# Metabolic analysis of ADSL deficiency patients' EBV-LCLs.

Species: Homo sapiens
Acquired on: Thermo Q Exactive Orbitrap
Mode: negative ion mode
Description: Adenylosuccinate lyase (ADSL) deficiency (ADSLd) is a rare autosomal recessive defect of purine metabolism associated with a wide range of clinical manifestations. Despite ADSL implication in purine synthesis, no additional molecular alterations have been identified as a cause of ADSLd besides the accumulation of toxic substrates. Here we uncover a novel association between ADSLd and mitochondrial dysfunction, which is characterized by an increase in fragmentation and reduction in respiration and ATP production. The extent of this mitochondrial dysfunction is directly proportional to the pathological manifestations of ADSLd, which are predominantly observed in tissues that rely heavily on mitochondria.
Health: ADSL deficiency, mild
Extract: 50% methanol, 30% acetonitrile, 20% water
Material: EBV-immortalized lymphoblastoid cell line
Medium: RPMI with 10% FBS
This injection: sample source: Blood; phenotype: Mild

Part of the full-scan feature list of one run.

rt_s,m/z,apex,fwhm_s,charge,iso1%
3,196.910,5.2e4,8,-,-
8,144.975,4.6e5,5,-,-
8,105.989,1.7e5,5,-,-
10,142.051,1.0e5,8,-,-
15,78.919,2.0e5,11,-,-
15,86.000,1.6e5,53,-,-
16,154.943,7.6e4,36,-,-
19,125.900,9.9e4,22,-,-
19,142.051,9.0e4,9,-,-
20,94.038,2.5e5,17,-,-
22,103.999,5.3e5,22,-,-
22,105.936,3.3e5,22,-,-
22,219.206,6.1e4,9,-,-
24,76.970,2.2e5,24,-,-
26,224.763,6.0e4,65,-,-
29,196.867,7.0e4,60,-,-
31,103.999,4.8e5,13,-,-
31,142.051,9.5e4,15,-,-
33,94.993,5.1e4,34,-,-
34,125.900,1.1e5,29,-,-
34,156.943,7.9e4,28,-,-
35,144.975,4.8e5,10,-,-
39,219.209,6.0e4,11,-,-
41,144.975,4.8e5,10,-,-
43,105.936,3.9e5,19,-,-
44,219.186,1.2e5,46,-,-
45,142.051,9.9e4,11,-,-
47,78.919,2.3e5,46,-,-
48,103.999,5.2e5,11,-,-
48,194.869,9.5e4,56,-,-
49,76.970,2.1e5,15,-,-
50,142.051,9.4e4,6,-,-
53,171.848,9.1e4,61,-,-
54,103.999,5.6e5,8,-,-
54,80.917,2.5e5,33,-,-
54,212.835,6.3e4,57,-,-
58,219.187,1.1e5,19,-,-
58,178.815,8.9e4,71,-,-
59,142.051,9.6e4,8,-,-
59,94.993,4.8e4,8,-,-
60,103.999,5.5e5,8,-,-
62,132.929,4.9e4,25,-,-
63,144.975,4.8e5,13,-,-
67,214.833,6.8e4,55,-,-
68,80.917,2.6e5,8,-,-
69,103.999,4.6e5,10,-,-
71,175.061,7.5e4,14,-,-
72,143.916,3.1e5,10,-,-
72,239.093,6.3e4,8,-,-
73,819.520,2.5e5,9,1,58
73,134.895,1.6e5,11,-,-
73,745.505,1.5e5,10,-,-
73,771.519,1.3e5,9,-,-
73,797.536,1.1e5,8,1,67
73,219.167,1.1e5,40,-,-
73,899.568,9.8e4,5,-,-
73,416.762,9.3e4,6,-,-
73,842.593,6.8e4,8,-,-
73,845.535,5.1e4,6,-,-
74,760.515,6.5e5,10,1,39
74,786.531,6.3e5,10,1,54
74,773.535,5.7e5,13,-,-
74,861.551,5.5e5,10,1,61
74,489.278,4.2e5,9,1,32
74,810.530,4.0e5,10,1,51
74,821.534,1.4e5,8,1,57
74,832.514,1.3e5,9,-,-
74,808.514,1.2e5,10,-,-
74,535.284,1.2e5,8,-,-
74,799.551,1.1e5,8,-,-
74,758.499,1.0e5,6,-,-
74,795.519,8.2e4,8,-,-
74,823.548,8.1e4,6,-,-
74,824.550,7.3e4,9,-,-
74,557.337,7.0e4,10,-,-
74,871.539,6.1e4,8,-,-
74,867.519,5.8e4,6,-,-
76,473.283,6.4e5,10,1,36
76,469.284,2.4e5,10,-,-
76,833.520,2.3e5,8,-,-
76,859.536,2.3e5,10,1,61
76,857.520,2.2e5,10,1,74
76,273.127,1.9e5,9,-,-
76,465.305,1.7e5,10,-,-
76,800.551,1.2e5,8,-,-
76,393.769,1.2e5,8,2,62
76,96.958,1.1e5,5,-,-
76,826.562,1.0e5,23,-,-
76,349.242,9.8e4,9,-,-
76,881.520,9.8e4,6,-,-
76,79.955,8.4e4,6,-,-
76,529.306,7.5e4,10,-,-
76,601.364,7.2e4,9,-,-
76,417.769,6.9e4,9,-,-
76,383.354,6.6e4,8,-,-
76,875.566,6.3e4,6,-,-
77,321.211,6.3e5,10,1,21
77,397.227,6.1e5,10,1,20
77,772.530,4.6e5,15,-,-
77,425.259,4.2e5,10,1,25
77,421.227,2.7e5,10,-,-
77,219.171,2.4e5,9,-,-
77,738.509,2.3e5,15,1,49
77,513.310,1.6e5,9,-,-
77,319.231,1.4e5,8,-,-
77,485.280,1.4e5,13,-,-
77,322.166,1.1e5,5,-,-
77,333.208,1.1e5,14,-,-
77,305.176,1.1e5,37,-,-
77,802.565,1.0e5,16,-,-
77,784.515,8.9e4,8,-,-
77,719.490,8.7e4,6,-,-
77,365.343,8.1e4,8,-,-
78,774.544,6.5e5,18,1,70
78,744.556,4.8e5,24,1,52
78,768.557,4.6e5,16,1,51
78,762.509,4.3e5,16,1,48
78,291.200,3.4e5,9,-,-
78,305.216,2.4e5,9,-,-
78,714.509,2.4e5,13,1,39
78,441.253,2.3e5,13,-,-
78,534.490,2.0e5,13,1,39
78,327.233,2.0e5,11,-,-
78,96.959,1.9e5,8,-,-
78,388.253,1.4e5,10,-,-
78,688.494,1.2e5,20,-,-
78,355.322,1.1e5,10,-,-
78,369.302,9.9e4,10,-,-
78,373.169,9.1e4,8,-,-
78,674.486,9.0e4,15,-,-
78,401.201,8.9e4,5,-,-
78,736.493,8.3e4,8,-,-
78,326.234,6.7e4,8,-,-
78,728.526,6.1e4,8,-,-
79,716.525,5.8e5,21,1,45
79,321.220,3.6e5,10,1,19
79,269.249,3.1e5,11,-,-
79,843.560,3.0e5,19,-,-
79,894.589,2.7e5,16,1,56
79,327.149,1.7e5,9,-,-
79,740.525,1.7e5,20,1,56
79,329.249,1.6e5,9,-,-
79,313.239,1.1e5,16,-,-
79,251.148,1.1e5,21,-,-
79,830.593,9.9e4,21,-,-
79,387.185,8.9e4,13,-,-
79,447.135,8.6e4,7,-,-
79,134.865,8.2e4,15,-,-
81,870.588,6.2e5,19,1,51
81,868.573,5.8e5,21,1,57
81,750.546,5.1e5,20,1,49
81,866.557,4.0e5,16,-,-
81,253.218,3.4e5,13,1,25
81,297.244,2.5e5,15,-,-
81,698.559,2.3e5,13,1,33
81,892.573,1.9e5,19,1,42
81,832.572,1.9e5,23,1,49
81,896.603,1.9e5,19,1,57
81,299.259,1.9e5,11,-,-
81,279.127,1.7e5,8,-,-
81,874.617,1.7e5,21,1,54
81,720.498,1.6e5,18,-,-
81,508.474,1.6e5,13,-,-
81,780.540,1.6e5,16,-,-
81,471.173,1.5e5,13,-,-
81,700.530,1.5e5,23,1,55
81,646.615,1.3e5,10,-,-
81,645.451,1.2e5,18,-,-
81,736.533,1.1e5,16,-,-
81,726.546,9.7e4,19,-,-
81,804.542,7.4e4,11,-,-
81,311.296,6.9e4,11,-,-
82,251.096,5.7e5,7,-,-
82,209.085,4.2e5,7,-,-
82,241.217,4.1e5,13,1,17
82,640.401,4.0e5,10,1,42
82,872.603,3.8e5,21,1,48
82,271.228,2.9e5,13,-,-
82,311.100,2.6e5,9,-,-
82,279.233,2.4e5,13,-,-
82,213.186,2.1e5,10,-,-
82,239.129,2.0e5,24,-,-
82,673.482,1.9e5,25,-,-
82,269.212,1.9e5,11,-,-
82,279.161,1.7e5,13,-,-
82,778.563,1.5e5,19,-,-
82,248.080,1.1e5,10,-,-
82,806.593,1.1e5,20,1,59
82,828.577,9.8e4,23,-,-
82,305.249,9.8e4,29,-,-
82,661.401,9.2e4,5,-,-
82,311.223,8.3e4,8,-,-
82,291.160,7.6e4,13,-,-
82,341.270,6.0e4,9,-,-
83,842.557,6.1e5,20,-,-
83,806.557,4.1e5,14,1,47
83,185.155,3.4e5,11,-,-
83,845.576,3.3e5,20,-,-
83,804.578,2.8e5,18,1,37
83,313.079,2.3e5,14,-,-
